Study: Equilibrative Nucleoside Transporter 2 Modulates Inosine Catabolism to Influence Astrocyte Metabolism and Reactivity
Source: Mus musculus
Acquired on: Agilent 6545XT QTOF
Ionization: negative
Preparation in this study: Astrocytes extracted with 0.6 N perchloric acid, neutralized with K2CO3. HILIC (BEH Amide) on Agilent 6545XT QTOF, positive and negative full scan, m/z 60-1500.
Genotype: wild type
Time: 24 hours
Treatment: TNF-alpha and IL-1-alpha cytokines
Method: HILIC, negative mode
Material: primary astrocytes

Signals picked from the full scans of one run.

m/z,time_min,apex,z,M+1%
157.0,6.98,3.3e2,-,-
234.0,7.11,3.4e2,-,-
257.0,7.16,3.4e2,-,-
111.0,7.19,3.4e2,-,-
157.0,7.22,2.4e2,-,-
292.9,7.47,2.8e2,-,-
221.0,7.67,3.4e2,-,-
85.0,7.70,3.0e2,-,-
66.0,7.80,2.7e2,-,-
198.0,7.99,2.5e2,-,-
221.0,8.03,3.0e2,-,-
417.1,8.09,3.0e2,-,-
221.0,8.16,2.4e2,-,-
66.0,8.32,3.2e2,-,-
221.0,8.38,2.7e2,-,-
198.0,8.42,2.8e2,-,-
80.9,8.51,3.5e2,-,-
477.7,8.51,3.2e2,-,-
233.0,8.56,2.7e2,-,-
234.9,8.58,3.1e2,-,-
221.0,8.58,2.4e2,-,-
436.1,8.59,3.2e2,-,-
198.0,8.64,2.9e2,-,-
252.0,8.66,2.6e2,-,-
483.7,8.69,3.3e2,-,-
416.1,8.70,3.1e2,-,-
120.0,8.71,3.0e2,-,-
234.9,8.71,3.0e2,-,-
80.9,8.71,2.9e2,-,-
137.9,8.73,3.3e2,-,-
336.9,8.73,3.0e2,-,-
463.1,8.76,3.1e2,-,-
66.0,8.77,3.3e2,-,-
684.3,8.83,3.5e2,-,-
221.0,8.85,3.5e2,-,-
83.0,8.86,3.4e2,-,-
234.9,8.90,3.4e2,-,-
477.7,8.93,3.3e2,-,-
221.0,8.98,3.0e2,-,-
199.0,9.01,2.4e2,-,-
111.0,9.02,3.1e2,-,-
80.9,9.02,2.9e2,-,-
234.9,9.06,2.9e2,-,-
85.0,9.09,3.5e2,-,-
120.0,9.10,3.0e2,-,-
483.4,9.12,2.9e2,-,-
66.0,9.17,3.1e2,-,-
436.1,9.19,3.1e2,-,-
260.1,9.22,2.7e2,-,-
80.9,9.23,3.4e2,-,-
111.0,9.23,3.3e2,-,-
416.1,9.25,2.9e2,-,-
120.0,9.27,3.0e2,-,-
463.1,9.28,2.9e2,-,-
221.0,9.28,2.9e2,-,-
484.1,9.30,2.5e2,-,-
199.0,9.31,2.6e2,-,-
120.0,9.37,3.5e2,-,-
344.0,9.37,3.1e2,-,-
198.0,9.39,2.7e2,-,-
120.0,9.42,3.2e2,-,-
199.0,9.43,2.7e2,-,-
85.0,9.44,3.4e2,-,-
484.1,9.44,2.6e2,-,-
80.9,9.47,2.5e2,-,-
83.0,9.48,3.4e2,-,-
469.1,9.49,3.1e2,-,-
221.0,9.52,2.7e2,-,-
66.0,9.52,3.5e2,-,-
301.0,9.52,2.9e2,-,-
116.9,9.55,3.5e2,-,-
396.9,9.55,3.2e2,-,-
467.1,9.56,2.8e2,-,-
372.1,9.56,2.4e2,-,-
478.1,9.60,3.3e2,-,-
199.0,9.62,2.9e2,-,-
97.0,9.62,3.3e2,-,-
116.9,9.67,3.5e2,-,-
396.9,9.70,3.3e2,-,-
62.0,9.72,3.2e2,-,-
489.4,9.72,2.9e2,-,-
272.1,9.77,2.8e2,-,-
208.0,9.79,3.3e2,-,-
281.1,9.82,3.2e2,-,-
301.0,9.82,2.9e2,-,-
489.4,9.85,3.2e2,-,-
281.5,9.87,3.4e2,-,-
272.1,9.87,2.8e2,-,-
463.1,9.87,3.5e2,-,-
62.0,9.87,3.2e2,-,-
282.7,9.91,2.5e2,-,-
80.9,9.92,3.3e2,-,-
281.1,9.92,3.1e2,-,-
120.0,9.97,3.2e2,-,-
478.1,9.98,3.2e2,-,-
116.9,10.02,3.3e2,-,-
199.0,10.03,2.4e2,-,-
62.0,10.05,3.3e2,-,-
489.7,10.11,2.9e2,-,-
608.1,10.11,2.7e2,-,-
372.1,10.13,3.1e2,-,-
544.4,10.14,3.1e2,-,-
466.9,10.14,2.6e2,-,-
281.1,10.16,2.7e2,-,-
66.0,10.16,3.3e2,-,-
301.0,10.18,2.7e2,-,-
111.0,10.20,3.1e2,-,-
489.7,10.20,3.1e2,-,-
116.9,10.21,2.8e2,-,-
335.9,10.21,2.6e2,-,-
199.0,10.21,3.1e2,-,-
272.1,10.23,3.2e2,-,-
467.1,10.25,3.0e2,-,-
208.0,10.25,2.6e2,-,-
456.2,10.27,2.5e2,-,-
281.1,10.31,3.4e2,-,-
97.0,10.31,3.5e2,-,-
617.1,10.31,2.8e2,-,-
544.8,10.32,2.6e2,-,-
467.2,10.36,3.3e2,-,-
489.7,10.39,2.5e2,-,-
468.7,10.43,3.0e2,-,-
489.1,10.43,2.6e2,-,-
111.0,10.44,3.5e2,-,-
208.0,10.45,3.3e2,-,-
281.1,10.45,2.9e2,-,-
237.6,10.46,2.9e2,-,-
221.0,10.46,2.3e2,-,-
272.1,10.48,2.8e2,-,-
456.1,10.48,2.4e2,-,-
62.0,10.49,3.2e2,-,-
199.0,10.49,2.6e2,-,-
116.9,10.55,3.4e2,-,-
62.0,10.56,3.0e2,-,-
372.1,10.57,3.4e2,-,-
456.1,10.60,3.5e2,-,-
97.0,10.60,3.5e2,-,-
199.0,10.65,3.2e2,-,-
451.6,10.65,3.0e2,-,-
347.1,10.65,2.7e2,-,-
550.4,10.65,2.5e2,-,-
237.6,10.68,2.7e2,-,-
468.7,10.70,3.3e2,-,-
550.4,10.71,2.8e2,-,-
301.0,10.73,3.1e2,-,-
97.0,10.78,2.9e2,-,-
381.7,10.79,2.6e2,-,-
467.4,10.81,3.1e2,-,-
237.6,10.82,2.5e2,-,-
456.0,10.83,3.0e2,-,-
62.0,10.84,3.1e2,-,-
281.1,10.84,3.0e2,-,-
483.1,10.84,2.5e2,-,-
489.1,10.85,3.5e2,-,-
382.1,10.86,2.7e2,-,-
66.0,10.86,2.7e2,-,-
462.6,10.88,2.8e2,-,-
208.0,10.89,3.2e2,-,-
469.4,10.90,3.4e2,-,-
80.9,10.90,3.2e2,-,-
463.4,10.91,3.1e2,-,-
544.4,10.91,3.0e2,-,-
434.1,10.91,2.9e2,-,-
272.1,10.95,3.4e2,-,-
337.9,10.97,3.1e2,-,-
221.0,10.97,2.7e2,-,-
445.1,11.00,3.1e2,-,-
469.4,11.01,2.5e2,-,-
477.4,11.01,3.1e2,-,-
456.1,11.01,2.9e2,-,-
85.0,11.02,2.5e2,-,-
550.4,11.06,3.2e2,-,-
462.5,11.06,3.1e2,-,-
550.1,11.06,2.8e2,-,-
301.0,11.08,2.8e2,-,-
467.3,11.09,3.5e2,-,-
381.7,11.10,3.3e2,-,-
451.9,11.10,2.5e2,-,-
347.1,11.12,2.8e2,-,-
199.0,11.17,2.9e2,-,-
462.6,11.24,3.0e2,-,-
62.0,11.26,2.8e2,-,-
396.4,11.27,3.0e2,-,-
83.0,11.27,2.4e2,-,-
391.1,11.27,2.3e2,-,-
404.1,11.31,3.3e2,-,-
329.1,11.31,3.1e2,-,-
347.1,11.32,3.3e2,-,-
97.0,11.33,3.4e2,-,-
471.2,11.34,3.4e2,-,-
457.1,11.34,2.7e2,-,-
425.6,11.35,3.2e2,-,-
550.8,11.35,2.9e2,-,-
495.1,11.36,2.7e2,-,-
617.6,11.38,3.2e2,-,-
451.6,11.41,3.4e2,-,-
396.4,11.42,3.4e2,-,-
396.1,11.42,3.3e2,-,-
550.8,11.43,3.5e2,-,-
516.6,11.43,3.4e2,-,-
304.0,11.44,3.0e2,-,-
434.1,11.45,3.1e2,-,-
411.1,11.45,2.8e2,-,-
617.4,11.45,3.5e2,-,-
234.9,11.46,2.8e2,-,-
307.6,11.47,2.8e2,-,-
62.0,11.49,2.8e2,-,-
395.1,11.50,2.7e2,-,-
425.6,11.50,3.4e2,-,-
445.0,11.50,3.1e2,-,-
396.4,11.51,3.5e2,-,-
525.1,11.51,2.5e2,-,-
460.6,11.52,2.7e2,-,-
512.6,11.55,3.4e2,-,-
471.6,11.57,3.3e2,-,-
62.0,11.60,3.0e2,-,-
345.1,11.60,3.3e2,-,-
386.1,11.60,3.1e2,-,-
395.1,11.62,3.4e2,-,-
440.6,11.63,3.3e2,-,-
176.9,11.64,3.4e2,-,-
382.1,11.65,3.5e2,-,-
454.1,11.65,2.9e2,-,-
272.5,11.65,2.8e2,-,-
623.4,11.70,3.1e2,-,-
457.1,11.70,2.8e2,-,-
179.0,11.70,3.5e2,-,-
391.1,11.72,2.5e2,-,-
397.1,11.73,2.8e2,-,-
512.6,11.74,2.8e2,-,-
622.8,11.75,3.5e2,-,-
255.2,11.76,2.9e2,-,-
471.9,11.77,3.4e2,-,-
312.1,11.78,3.5e2,-,-
329.1,11.79,2.9e2,-,-
307.6,11.80,2.7e2,-,-
282.7,11.80,3.4e2,-,-
545.1,11.81,3.5e2,-,-
423.1,11.82,3.5e2,-,-
411.1,11.84,2.7e2,-,-
516.6,11.84,2.6e2,-,-
382.1,11.87,2.4e2,-,-
471.4,11.88,3.3e2,-,-
419.1,11.88,2.7e2,-,-
471.9,11.89,2.8e2,-,-
237.6,11.92,3.2e2,-,-
471.6,11.93,3.5e2,-,-
460.1,11.93,2.7e2,-,-
155.9,11.94,2.9e2,-,-
550.4,11.95,3.3e2,-,-
434.1,11.96,2.9e2,-,-
456.3,11.98,2.9e2,-,-
622.8,12.00,2.7e2,-,-
175.0,12.02,3.2e2,-,-
258.9,12.02,2.7e2,-,-
550.1,12.02,2.7e2,-,-
550.4,12.03,2.8e2,-,-
469.4,12.04,3.3e2,-,-
475.1,12.04,2.8e2,-,-
373.1,12.05,3.2e2,-,-
307.5,12.05,2.7e2,-,-
471.3,12.06,3.0e2,-,-
550.4,12.11,2.8e2,-,-
451.8,12.12,3.5e2,-,-
483.1,12.15,3.3e2,-,-
617.4,12.15,3.5e2,-,-
78.9,12.19,3.3e2,-,-
281.5,12.21,3.3e2,-,-
451.6,12.22,3.3e2,-,-
623.1,12.26,3.1e2,-,-
544.8,12.28,3.1e2,-,-
617.4,12.29,3.1e2,-,-
62.0,12.31,3.4e2,-,-
483.1,12.33,3.1e2,-,-
490.1,12.33,2.5e2,-,-
484.4,12.35,3.4e2,-,-
451.6,12.37,2.7e2,-,-
73.0,12.40,2.8e2,-,-
99.0,12.40,2.6e2,-,-
468.7,12.41,3.4e2,-,-
617.1,12.41,3.2e2,-,-
467.1,12.50,3.5e2,-,-
436.1,12.53,2.5e2,-,-
489.7,12.54,2.9e2,-,-
478.4,12.59,3.1e2,-,-
462.6,12.59,3.0e2,-,-
372.1,12.63,2.7e2,-,-
78.0,12.68,3.0e2,-,-
617.1,12.69,3.0e2,-,-
69.0,12.70,2.9e2,-,-
85.0,12.73,2.5e2,-,-
477.4,12.76,3.4e2,-,-
477.4,12.97,3.0e2,-,-
463.0,13.03,2.8e2,-,-
283.3,13.14,2.5e2,-,-
69.0,13.16,3.5e2,-,-
478.1,13.22,3.5e2,-,-
157.0,13.24,3.1e2,-,-
69.0,13.38,3.0e2,-,-
283.3,13.40,3.4e2,-,-
416.1,13.41,2.9e2,-,-
417.1,13.46,3.5e2,-,-
78.9,13.50,3.1e2,-,-
283.3,13.54,3.1e2,-,-
416.1,13.60,2.5e2,-,-
157.0,13.75,2.8e2,-,-
157.0,13.92,3.3e2,-,-
283.3,13.96,3.4e2,-,-
136.9,13.98,3.1e2,-,-
69.0,13.98,3.1e2,-,-
83.0,14.03,3.0e2,-,-
136.9,14.18,2.5e2,-,-
283.3,14.28,3.0e2,-,-
121.0,14.32,2.8e2,-,-
113.0,14.43,2.6e2,-,-
283.3,14.45,3.1e2,-,-
121.0,14.58,3.4e2,-,-
136.9,14.69,3.5e2,-,-
283.3,14.95,3.0e2,-,-
121.0,15.02,2.6e2,-,-
69.0,15.51,3.4e2,-,-
234.0,15.55,3.2e2,-,-
173.0,15.61,2.8e2,-,-
69.0,15.63,3.2e2,-,-
99.0,15.70,3.4e2,-,-
73.0,15.82,3.1e2,-,-
173.0,15.87,3.2e2,-,-
